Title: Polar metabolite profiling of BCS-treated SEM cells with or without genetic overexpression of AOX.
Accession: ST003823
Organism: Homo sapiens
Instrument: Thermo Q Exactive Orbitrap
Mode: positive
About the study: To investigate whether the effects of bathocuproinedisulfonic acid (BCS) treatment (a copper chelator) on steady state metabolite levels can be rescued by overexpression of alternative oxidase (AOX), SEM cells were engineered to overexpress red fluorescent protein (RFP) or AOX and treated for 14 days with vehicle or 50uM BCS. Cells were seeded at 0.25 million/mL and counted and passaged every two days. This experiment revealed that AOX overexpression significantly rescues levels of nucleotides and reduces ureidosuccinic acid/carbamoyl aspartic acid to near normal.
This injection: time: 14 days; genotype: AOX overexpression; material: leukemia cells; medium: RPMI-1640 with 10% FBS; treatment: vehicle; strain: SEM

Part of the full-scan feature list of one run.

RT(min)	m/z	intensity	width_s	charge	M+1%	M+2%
4.36	137.065	1.3e6	6	-	-	-
4.41	114.091	6.8e5	63	-	-	-
4.43	136.061	3.2e7	15	1	6	-
4.63	220.117	4.9e6	79	-	-	-
4.63	114.066	2.6e6	16	1	5	-
4.65	117.085	1.9e6	15	-	-	-
4.65	289.054	1.7e6	18	1	14	3
4.75	187.180	6.6e5	15	1	12	-
4.92	120.080	1.7e6	6	-	-	-
4.94	148.060	1.3e6	34	1	7	-
4.97	88.075	1.4e6	7	-	-	-
5.09	120.080	4.7e6	12	1	8	-
5.11	176.113	2.3e7	20	-	-	-
5.11	166.086	1.1e7	20	1	9	-
5.11	129.104	1.1e7	20	-	-	-
5.11	175.110	1.7e6	19	-	-	-
5.11	128.101	7.8e5	12	-	-	-
5.21	185.091	6.9e5	20	1	10	-
5.24	130.159	2.3e6	16	1	9	-
5.33	158.117	4.6e6	15	1	8	-
5.36	149.059	8.1e5	6	-	-	-
5.36	140.107	7.7e5	13	1	10	-
5.41	413.980	1.5e6	63	1	12	-
5.45	139.119	1.1e6	4	-	-	-
5.50	86.096	9.7e5	6	-	-	-
5.60	139.119	7.3e6	9	-	-	-
5.67	414.003	1.7e8	70	1	18	8
5.67	809.971	9.9e6	64	1	35	23
5.67	378.966	1.8e6	72	1	18	9
5.67	445.975	1.2e6	7	1	21	-
5.70	127.061	4.3e6	7	-	-	-
5.75	353.115	3.8e6	9	1	18	4
5.77	364.987	1.9e6	85	1	15	9
5.77	415.096	1.4e6	9	1	20	-
5.77	431.090	7.6e5	9	1	19	-
5.80	139.119	1.3e7	6	-	-	-
5.80	367.003	1.0e6	19	-	-	-
5.82	351.008	2.0e6	88	-	-	-
5.85	127.061	1.3e7	10	1	5	-
5.85	337.029	8.2e6	24	1	14	9
5.85	418.959	4.2e6	16	1	15	8
5.85	301.047	3.2e6	13	1	12	4
5.85	168.011	3.1e6	19	1	8	4
5.85	319.018	2.3e6	21	1	14	9
5.85	336.022	1.1e6	25	-	-	-
5.85	335.014	9.7e5	18	-	-	-
5.87	212.095	4.9e6	58	-	-	-
5.87	204.122	3.6e6	16	1	10	-
5.87	814.927	1.8e6	25	1	35	24
5.87	112.050	1.7e6	12	1	3	-
5.87	434.933	9.7e5	19	1	15	16
5.89	86.096	3.8e6	23	-	-	-
5.97	192.050	6.3e5	28	1	10	-
5.99	144.982	6.8e5	95	-	-	-
6.02	120.065	4.4e6	12	-	-	-
6.02	171.112	1.6e6	46	1	11	-
6.04	118.086	5.1e7	15	1	6	-
6.04	136.061	1.2e6	73	-	-	-
6.07	132.102	3.6e7	18	1	8	1
6.07	139.119	2.9e7	18	1	0	1
6.07	86.096	1.1e7	12	1	5	-
6.07	138.115	9.2e5	18	-	-	-
6.09	92.110	6.7e6	18	-	-	-
6.09	114.091	7.8e5	119	-	-	-
6.14	133.072	9.4e5	12	-	-	-
6.16	102.055	6.8e6	10	-	-	-
6.16	156.072	1.6e6	4	-	-	-
6.16	150.058	8.5e5	4	-	-	-
6.24	130.159	1.5e6	30	1	9	-
6.26	233.076	6.8e5	57	-	-	-
6.29	150.058	8.8e6	7	-	-	-
6.29	120.065	7.1e6	30	1	4	1
6.29	100.112	6.2e5	64	1	8	-
6.31	102.055	9.9e6	21	1	4	-
6.34	203.102	8.3e5	25	1	9	-
6.36	188.070	6.0e6	18	1	11	-
6.39	150.058	1.1e7	15	1	6	5
6.39	205.097	5.1e6	18	1	11	-
6.39	133.031	4.2e6	21	1	5	5
6.39	109.063	1.3e6	19	-	-	-
6.39	155.068	1.2e6	21	-	-	-
6.41	156.072	2.5e7	21	-	-	-
6.41	138.048	8.9e6	21	-	-	-
6.44	158.067	1.2e6	21	-	-	-
6.51	132.102	1.2e6	7	-	-	-
6.51	814.927	7.3e5	6	1	39	-
6.51	247.092	7.2e5	4	-	-	-
6.59	102.055	5.0e6	8	-	-	-
6.69	171.112	1.5e6	14	-	-	-
6.74	102.127	6.4e5	36	-	-	-
6.76	152.056	3.0e6	12	1	6	-
6.76	113.107	1.1e6	15	1	7	-
6.91	158.154	1.1e6	20	1	8	-
7.02	129.102	2.1e6	18	1	7	-
7.04	120.065	1.1e7	20	1	4	1
7.09	185.092	8.3e5	85	1	9	-
7.14	124.100	3.6e6	8	-	-	-
7.14	88.112	1.8e6	11	1	5	-
7.14	173.201	1.0e6	168	1	10	-
7.14	165.050	8.7e5	30	1	5	14
